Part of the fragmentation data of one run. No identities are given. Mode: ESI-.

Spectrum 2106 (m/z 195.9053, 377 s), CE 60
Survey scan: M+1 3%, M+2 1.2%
<peaks>
61.987(26)
103.919(100)
158.846(2)
160.841(94)
</peaks>

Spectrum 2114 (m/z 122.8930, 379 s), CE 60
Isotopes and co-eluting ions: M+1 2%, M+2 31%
<peaks>
67.066(59)
85.586(78)
86.361(63)
92.344(100)
100.277(67)
115.681(88)
</peaks>

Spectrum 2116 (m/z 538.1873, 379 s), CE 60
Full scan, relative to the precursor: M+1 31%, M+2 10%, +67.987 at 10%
<peaks>
50.052(3)
61.987(3)
62.963(4)
78.958(100)
79.956(10)
96.959(21)
99.924(5)
136.909(4)
330.951(3)
</peaks>

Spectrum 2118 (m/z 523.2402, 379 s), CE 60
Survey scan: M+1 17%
<peaks>
53.938(5)
61.987(100)
66.882(5)
78.958(81)
79.956(6)
96.958(7)
334.829(6)
521.027(9)
</peaks>

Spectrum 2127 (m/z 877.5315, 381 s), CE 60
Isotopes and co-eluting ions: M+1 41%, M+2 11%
<peaks>
78.958(100)
256.126(8)
320.653(9)
321.746(8)
374.354(9)
633.318(9)
738.024(9)
</peaks>

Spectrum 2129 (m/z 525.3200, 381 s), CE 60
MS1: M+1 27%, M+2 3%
<peaks>
61.987(100)
76.963(46)
78.958(54)
79.956(87)
96.959(53)
153.025(50)
164.054(53)
218.814(55)
278.743(54)
359.002(64)
</peaks>

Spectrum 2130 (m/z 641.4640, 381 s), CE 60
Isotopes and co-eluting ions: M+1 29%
<peaks>
51.989(67)
61.987(100)
84.894(85)
196.041(95)
</peaks>

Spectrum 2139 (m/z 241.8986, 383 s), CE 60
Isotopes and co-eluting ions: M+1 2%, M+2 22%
<peaks>
61.987(20)
92.343(5)
103.919(100)
</peaks>

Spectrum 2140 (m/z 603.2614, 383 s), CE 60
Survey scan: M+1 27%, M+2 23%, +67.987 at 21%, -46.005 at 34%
<peaks>
103.919(96)
260.213(100)
317.373(88)
367.210(98)
463.662(93)
520.414(88)
</peaks>

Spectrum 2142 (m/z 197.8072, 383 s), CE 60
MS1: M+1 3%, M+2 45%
<peaks>
61.987(9)
160.841(36)
162.838(100)
</peaks>

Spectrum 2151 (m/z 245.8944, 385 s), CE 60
<peaks>
61.987(100)
78.958(2)
92.341(3)
169.777(2)
</peaks>

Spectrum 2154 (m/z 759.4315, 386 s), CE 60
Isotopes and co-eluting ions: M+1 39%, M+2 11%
<peaks>
75.007(100)
78.957(62)
213.148(58)
383.290(64)
473.486(79)
</peaks>

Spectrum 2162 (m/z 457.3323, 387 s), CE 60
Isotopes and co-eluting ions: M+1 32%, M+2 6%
<peaks>
78.957(64)
79.956(84)
96.958(100)
180.847(72)
211.980(72)
271.767(74)
457.332(98)
</peaks>

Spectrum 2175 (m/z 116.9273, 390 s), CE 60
<peaks>
99.924(100)
100.924(9)
116.927(15)
</peaks>

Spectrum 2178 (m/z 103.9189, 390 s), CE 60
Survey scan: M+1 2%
<peaks>
55.482(17)
56.677(13)
87.924(28)
93.166(18)
103.919(100)
</peaks>

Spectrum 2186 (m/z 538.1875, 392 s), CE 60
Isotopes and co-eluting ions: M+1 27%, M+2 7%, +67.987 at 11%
<peaks>
62.963(5)
78.958(100)
96.959(8)
99.924(5)
136.909(5)
</peaks>

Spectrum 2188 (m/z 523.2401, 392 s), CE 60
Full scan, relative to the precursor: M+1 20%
<peaks>
51.081(4)
61.940(5)
61.943(4)
61.987(100)
78.958(91)
79.008(5)
79.956(6)
284.880(6)
</peaks>

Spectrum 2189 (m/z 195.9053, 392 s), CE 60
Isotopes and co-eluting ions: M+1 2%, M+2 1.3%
<peaks>
61.987(21)
78.957(8)
103.919(100)
160.841(99)
</peaks>

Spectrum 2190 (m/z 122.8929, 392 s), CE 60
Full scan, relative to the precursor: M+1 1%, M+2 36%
<peaks>
83.292(96)
86.205(100)
92.343(93)
94.273(98)
</peaks>

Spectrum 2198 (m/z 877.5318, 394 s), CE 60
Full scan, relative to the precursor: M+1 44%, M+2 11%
<peaks>
64.991(3)
78.958(100)
104.015(3)
133.099(3)
</peaks>

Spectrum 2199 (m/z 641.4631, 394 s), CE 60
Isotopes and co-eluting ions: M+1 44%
<peaks>
61.987(100)
78.958(72)
97.872(91)
153.818(79)
193.996(79)
255.795(86)
269.949(92)
388.889(93)
</peaks>

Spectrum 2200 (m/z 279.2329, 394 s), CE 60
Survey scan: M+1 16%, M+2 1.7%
<peaks>
57.033(100)
96.959(28)
99.923(26)
104.971(22)
123.120(23)
128.048(23)
166.194(28)
218.121(26)
</peaks>

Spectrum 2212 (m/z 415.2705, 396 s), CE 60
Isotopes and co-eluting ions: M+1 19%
<peaks>
62.332(42)
82.112(47)
92.342(100)
106.751(51)
</peaks>

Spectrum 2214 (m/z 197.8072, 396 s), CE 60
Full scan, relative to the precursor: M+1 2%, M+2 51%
<peaks>
61.987(10)
160.841(38)
162.838(100)
</peaks>

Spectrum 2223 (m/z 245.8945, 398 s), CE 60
<peaks>
61.987(100)
91.920(2)
</peaks>

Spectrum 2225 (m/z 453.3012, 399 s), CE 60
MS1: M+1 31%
<peaks>
51.960(87)
135.932(100)
174.045(98)
408.157(95)
</peaks>

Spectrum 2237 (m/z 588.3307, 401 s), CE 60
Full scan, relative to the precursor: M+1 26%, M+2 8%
<peaks>
73.940(20)
78.957(100)
118.869(20)
289.291(23)
295.954(19)
511.601(20)
521.103(24)
</peaks>

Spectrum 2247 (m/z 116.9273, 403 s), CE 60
<peaks>
99.924(100)
100.925(12)
116.927(15)
</peaks>

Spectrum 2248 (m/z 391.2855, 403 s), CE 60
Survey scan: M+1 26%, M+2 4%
<peaks>
57.033(28)
69.033(65)
71.049(6)
80.963(8)
84.903(6)
123.080(9)
159.128(7)
343.264(53)
345.280(34)
347.297(8)
355.261(7)
391.285(100)
</peaks>

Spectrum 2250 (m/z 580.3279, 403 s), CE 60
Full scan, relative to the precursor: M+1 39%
<peaks>
61.987(7)
97.853(4)
116.049(100)
131.036(23)
144.044(81)
146.060(20)
214.974(4)
223.248(4)
245.071(4)
376.992(4)
</peaks>

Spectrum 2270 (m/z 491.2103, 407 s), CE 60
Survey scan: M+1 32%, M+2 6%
<peaks>
55.027(4)
60.980(4)
61.987(39)
74.952(8)
78.957(5)
79.957(4)
87.924(7)
99.924(88)
103.919(27)
115.919(22)
116.927(100)
133.081(5)
206.208(4)
329.143(5)
390.029(5)
</peaks>

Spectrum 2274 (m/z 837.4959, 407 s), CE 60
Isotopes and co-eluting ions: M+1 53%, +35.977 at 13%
<peaks>
102.114(78)
161.854(71)
443.462(90)
522.651(98)
534.950(100)
</peaks>

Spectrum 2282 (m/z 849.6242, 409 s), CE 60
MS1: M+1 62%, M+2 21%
<peaks>
231.796(69)
268.767(73)
361.700(72)
368.698(67)
384.210(71)
406.246(63)
493.394(70)
574.070(84)
658.942(100)
735.082(93)
</peaks>

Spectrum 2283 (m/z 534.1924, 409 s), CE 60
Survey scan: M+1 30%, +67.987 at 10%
<peaks>
56.016(18)
61.987(100)
78.957(19)
129.097(21)
211.959(26)
355.862(23)
</peaks>

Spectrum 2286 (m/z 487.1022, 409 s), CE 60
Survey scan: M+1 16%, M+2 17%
<peaks>
52.028(17)
61.987(100)
89.052(22)
142.143(23)
147.131(24)
311.093(23)
312.752(26)
</peaks>

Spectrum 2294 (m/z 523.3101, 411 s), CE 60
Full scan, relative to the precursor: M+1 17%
<peaks>
55.057(7)
79.956(33)
96.959(100)
189.205(8)
</peaks>

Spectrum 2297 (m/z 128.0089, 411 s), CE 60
<peaks>
51.882(17)
57.746(20)
65.765(20)
72.614(20)
92.343(100)
</peaks>

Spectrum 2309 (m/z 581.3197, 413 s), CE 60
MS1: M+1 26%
<peaks>
61.987(100)
116.049(7)
144.044(4)
</peaks>

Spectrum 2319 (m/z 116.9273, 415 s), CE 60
<peaks>
99.924(100)
100.925(10)
116.927(14)
</peaks>

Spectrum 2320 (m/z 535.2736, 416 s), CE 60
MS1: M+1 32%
<peaks>
55.965(4)
61.987(8)
78.958(7)
79.956(39)
80.055(6)
95.951(8)
96.959(100)
128.047(5)
162.824(5)
251.894(6)
</peaks>

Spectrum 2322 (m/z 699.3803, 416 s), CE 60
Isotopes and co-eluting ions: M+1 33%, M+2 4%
<peaks>
61.987(62)
285.143(100)
488.682(86)
521.054(78)
</peaks>

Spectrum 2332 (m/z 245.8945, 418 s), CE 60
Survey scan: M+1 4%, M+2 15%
<peaks>
61.987(100)
</peaks>

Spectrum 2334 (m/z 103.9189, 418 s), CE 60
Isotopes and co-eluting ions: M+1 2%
<peaks>
67.137(22)
71.790(22)
75.970(24)
87.924(50)
90.302(24)
103.919(100)
</peaks>

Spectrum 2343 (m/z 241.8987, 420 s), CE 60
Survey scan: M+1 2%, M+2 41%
<peaks>
61.987(21)
92.345(2)
103.919(100)
</peaks>

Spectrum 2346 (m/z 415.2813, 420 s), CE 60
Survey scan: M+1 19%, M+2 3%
<peaks>
72.044(16)
74.023(56)
87.055(100)
99.055(79)
219.988(15)
234.000(16)
294.871(16)
408.385(15)
</peaks>

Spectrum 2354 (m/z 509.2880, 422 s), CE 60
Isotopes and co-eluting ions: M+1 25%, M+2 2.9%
<peaks>
78.958(100)
96.959(2)
152.995(3)
469.169(2)
</peaks>

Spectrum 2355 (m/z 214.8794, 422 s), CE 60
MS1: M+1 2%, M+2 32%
<peaks>
61.987(56)
122.893(100)
144.008(9)
</peaks>

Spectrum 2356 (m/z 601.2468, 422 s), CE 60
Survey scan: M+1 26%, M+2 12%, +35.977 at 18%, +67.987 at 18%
<peaks>
62.903(66)
126.052(80)
167.824(90)
184.919(91)
284.991(90)
289.935(84)
335.803(87)
338.778(100)
499.820(95)
</peaks>

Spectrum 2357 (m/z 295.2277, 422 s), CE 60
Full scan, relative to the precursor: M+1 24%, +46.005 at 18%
<peaks>
68.954(82)
70.672(77)
76.766(91)
84.508(98)
100.576(90)
102.739(93)
103.746(98)
135.475(100)
</peaks>

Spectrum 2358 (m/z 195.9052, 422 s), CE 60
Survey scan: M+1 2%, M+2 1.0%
<peaks>
61.987(10)
103.919(30)
158.845(2)
160.841(100)
</peaks>

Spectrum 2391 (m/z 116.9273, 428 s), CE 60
<peaks>
99.924(100)
100.924(11)
116.927(15)
</peaks>

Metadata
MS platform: Thermo Q Exactive Orbitrap
Run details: run type: pooled QC; duration: 2 weeks; material: Feces; chromatography: Reversed phase; ACQUITY UPLC HSS T3 (100 x 2.1mm, 1.8um)
Study: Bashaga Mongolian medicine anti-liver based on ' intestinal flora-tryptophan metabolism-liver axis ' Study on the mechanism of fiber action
